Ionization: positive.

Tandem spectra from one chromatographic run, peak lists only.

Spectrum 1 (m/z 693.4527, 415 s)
> 99.0538 6
> 119.0850 5
> 143.0836 6
> 159.0756 4
> 163.1122 5
> 338.1662 5
> 345.1356 4
> 387.2761 5
> 440.1166 5
> 639.5268 5
> 690.3471 5
> 691.3800 5
> 691.4665 10
> 693.4529 100

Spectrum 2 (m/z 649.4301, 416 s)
> 97.1016 4
> 131.0723 3
> 175.0253 4
> 184.0724 11
> 221.1613 3
> 315.1611 3
> 320.2747 3
> 331.1523 3
> 337.1723 4
> 435.3322 4
> 523.0016 4
> 565.2039 3
> 642.0751 4
> 649.4289 100

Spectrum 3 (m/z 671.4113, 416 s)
> 145.0236 5
> 187.1141 4
> 208.1101 4
> 335.3120 5
> 389.3088 5
> 408.8515 3
> 506.3563 3
> 577.2357 4
> 577.5181 3
> 592.2806 4
> 594.2949 3
> 615.4348 4
> 669.4090 3
> 671.4132 100

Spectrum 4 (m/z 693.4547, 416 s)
> 133.0848 9
> 171.1019 7
> 184.0833 9
> 219.0610 6
> 246.1111 10
> 304.0954 9
> 317.0708 7
> 511.4251 7
> 512.2978 7
> 635.3676 8
> 638.2416 7
> 652.3171 8
> 691.4521 12
> 693.4518 100

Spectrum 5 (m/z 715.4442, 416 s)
> 133.0827 6
> 133.1053 5
> 164.9210 6
> 177.1106 5
> 186.0520 6
> 295.1917 4
> 531.3248 4
> 543.3879 4
> 560.3304 5
> 604.3757 4
> 609.2792 7
> 660.4406 5
> 712.4804 6
> 715.4347 100

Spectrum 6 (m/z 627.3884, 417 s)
> 109.0993 6
> 178.1655 7
> 247.9342 6
> 274.9335 5
> 300.7418 5
> 333.9576 6
> 553.3462 5
> 601.3262 6
> 609.4302 5
> 623.0240 5
> 624.0331 28
> 625.0350 6
> 625.4446 6
> 627.3874 100

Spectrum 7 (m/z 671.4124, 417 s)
> 133.0793 6
> 184.0753 5
> 217.1076 5
> 257.0653 8
> 345.2794 5
> 405.7280 6
> 475.5132 6
> 503.3049 6
> 553.2464 5
> 588.4196 5
> 651.4507 5
> 668.3951 7
> 668.8793 6
> 671.4132 100

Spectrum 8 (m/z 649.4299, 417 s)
> 99.0382 6
> 107.0480 7
> 177.1174 11
> 184.0759 12
> 199.1479 5
> 296.1857 5
> 323.2352 5
> 393.2767 5
> 451.2184 5
> 555.3717 5
> 620.3476 5
> 631.3986 5
> 645.4805 5
> 649.4247 100

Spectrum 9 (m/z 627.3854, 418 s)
> 81.0712 5
> 167.0300 5
> 274.0504 5
> 285.2536 6
> 345.2799 5
> 379.3292 4
> 395.9760 4
> 427.3633 5
> 607.4459 5
> 624.0333 26
> 624.3865 7
> 625.0572 8
> 625.4300 5
> 627.3879 100

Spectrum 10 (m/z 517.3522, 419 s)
> 89.0594 5
> 119.0904 8
> 121.1007 3
> 187.1009 4
> 333.1673 3
> 349.2502 3
> 363.1414 4
> 367.2478 3
> 410.3404 3
> 411.2844 3
> 414.8287 5
> 460.2906 3
> 496.3210 3
> 517.3492 100

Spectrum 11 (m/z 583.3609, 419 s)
> 95.0794 3
> 181.1139 3
> 227.1206 4
> 231.0965 4
> 276.2331 4
> 283.1740 3
> 329.9461 3
> 483.2720 3
> 483.3649 5
> 521.3328 4
> 565.4050 6
> 580.4062 4
> 581.3684 5
> 583.3569 100

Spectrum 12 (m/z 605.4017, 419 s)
> 87.0387 7
> 135.1018 6
> 149.0938 6
> 181.1679 5
> 184.0769 5
> 257.1911 6
> 286.9445 5
> 299.1501 7
> 303.0156 5
> 310.2100 6
> 451.2298 7
> 507.9695 6
> 562.2036 5
> 605.4025 100

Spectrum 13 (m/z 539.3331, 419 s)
> 89.0635 3
> 207.0592 6
> 215.0908 4
> 248.9830 3
> 258.1065 3
> 327.1999 3
> 345.0184 3
> 346.7172 4
> 353.2795 3
> 401.9859 3
> 475.3742 3
> 493.2196 3
> 512.2874 2
> 539.3368 100

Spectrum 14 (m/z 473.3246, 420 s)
> 119.0828 3
> 125.0603 4
> 285.2433 3
> 303.0049 4
> 350.2776 4
> 364.1906 5
> 373.1627 4
> 403.2101 3
> 419.2231 9
> 453.3455 3
> 455.3528 6
> 470.3384 3
> 471.3431 4
> 473.3262 100

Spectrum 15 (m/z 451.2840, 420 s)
> 99.1150 4
> 133.0611 7
> 174.0477 4
> 175.1468 5
> 249.2568 5
> 253.1810 4
> 276.2741 5
> 327.2868 4
> 335.1549 6
> 345.3051 4
> 433.3327 6
> 436.3385 5
> 449.3026 78
> 451.2822 100

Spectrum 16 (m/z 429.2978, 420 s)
> 122.1034 12
> 133.0824 11
> 169.1058 6
> 171.1064 11
> 219.1338 5
> 225.1244 6
> 229.1591 5
> 259.1904 5
> 271.3208 5
> 339.2682 5
> 380.2702 5
> 381.3170 26
> 427.3201 38
> 429.3000 100

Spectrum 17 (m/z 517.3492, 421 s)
> 125.0598 7
> 175.1078 7
> 180.0732 5
> 184.0674 5
> 202.0490 5
> 217.8203 6
> 324.2316 6
> 358.0067 5
> 441.2177 6
> 441.2875 5
> 479.3090 5
> 491.2050 6
> 515.3398 7
> 517.3517 100

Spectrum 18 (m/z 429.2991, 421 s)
> 119.0856 5
> 208.9673 6
> 243.1533 6
> 248.1093 5
> 252.1084 5
> 269.1868 8
> 311.2917 8
> 367.2621 6
> 381.3289 10
> 383.3347 6
> 391.3350 4
> 416.9901 4
> 427.3206 30
> 429.2985 100

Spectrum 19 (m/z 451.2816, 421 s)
> 111.0729 5
> 131.0810 6
> 133.0917 5
> 167.0717 8
> 239.1521 5
> 243.9478 9
> 335.1418 7
> 379.3141 5
> 395.2582 6
> 413.1640 6
> 433.3300 6
> 448.3356 6
> 449.3039 100
> 451.2844 92

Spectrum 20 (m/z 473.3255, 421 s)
> 115.0739 5
> 149.1288 5
> 154.1313 4
> 215.1075 4
> 252.0471 5
> 307.2367 4
> 358.9368 4
> 363.1873 5
> 412.3194 4
> 413.3205 4
> 438.3391 4
> 471.2705 6
> 471.3579 9
> 473.3206 100

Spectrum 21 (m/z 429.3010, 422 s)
> 81.0685 7
> 85.0603 9
> 87.0440 9
> 105.0734 9
> 143.0793 7
> 147.0716 8
> 173.1011 8
> 183.1176 9
> 309.0950 8
> 346.2093 8
> 381.3184 33
> 427.3235 29
> 427.3576 9
> 429.2982 100

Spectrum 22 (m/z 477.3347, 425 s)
> 131.0839 9
> 207.1390 8
> 247.1333 6
> 271.1752 6
> 283.1713 6
> 390.1416 8
> 399.8666 7
> 404.1556 6
> 419.2368 10
> 438.1010 8
> 461.3325 6
> 475.2557 8
> 475.3268 6
> 477.3370 100

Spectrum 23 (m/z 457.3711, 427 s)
> 99.0767 6
> 163.1533 9
> 217.1593 7
> 235.0928 6
> 411.2457 8
> 411.3609 7
> 420.3233 6
> 421.3536 27
> 422.3531 12
> 423.3552 10
> 439.3591 28
> 440.3571 8
> 455.3548 100
> 457.3655 59

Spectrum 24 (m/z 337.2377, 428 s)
> 121.0996 4
> 291.2648 5
> 311.2847 5
> 335.1479 6
> 335.3078 5
> 337.2351 100

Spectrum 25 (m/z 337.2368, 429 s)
> 82.0595 5
> 219.1303 4
> 241.1183 4
> 253.0695 3
> 257.1680 3
> 276.8751 4
> 278.1077 4
> 279.1413 4
> 309.1710 3
> 311.2219 3
> 335.1905 8
> 335.2640 6
> 337.2365 100

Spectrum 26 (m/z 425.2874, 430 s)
> 148.1273 4
> 184.1225 7
> 187.1444 5
> 218.0799 5
> 245.1367 4
> 279.2406 5
> 383.2418 4
> 387.2450 6
> 407.3446 5
> 409.2928 6
> 411.3530 6
> 417.7409 5
> 418.0157 7
> 425.2885 100

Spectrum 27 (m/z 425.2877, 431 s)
> 83.0201 9
> 161.1395 13
> 173.0807 14
> 213.9064 10
> 215.0852 7
> 221.1553 11
> 247.2509 8
> 255.1302 7
> 305.1319 8
> 326.2668 14
> 363.9907 9
> 404.2462 15
> 423.2992 12
> 425.2927 100

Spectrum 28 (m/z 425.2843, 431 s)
> 159.1232 5
> 193.0417 6
> 197.0637 6
> 233.2285 8
> 247.1828 8
> 253.2013 5
> 294.1168 8
> 322.9375 5
> 335.0456 7
> 377.8683 6
> 381.3238 5
> 407.3428 7
> 409.3105 6
> 425.2888 100

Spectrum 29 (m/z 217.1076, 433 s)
> 160.0880 4
> 176.0880 5
> 203.1047 5
> 217.1046 100

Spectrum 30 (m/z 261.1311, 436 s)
> 107.0835 7
> 179.0512 13
> 236.9594 5
> 259.1158 6
> 261.1305 100
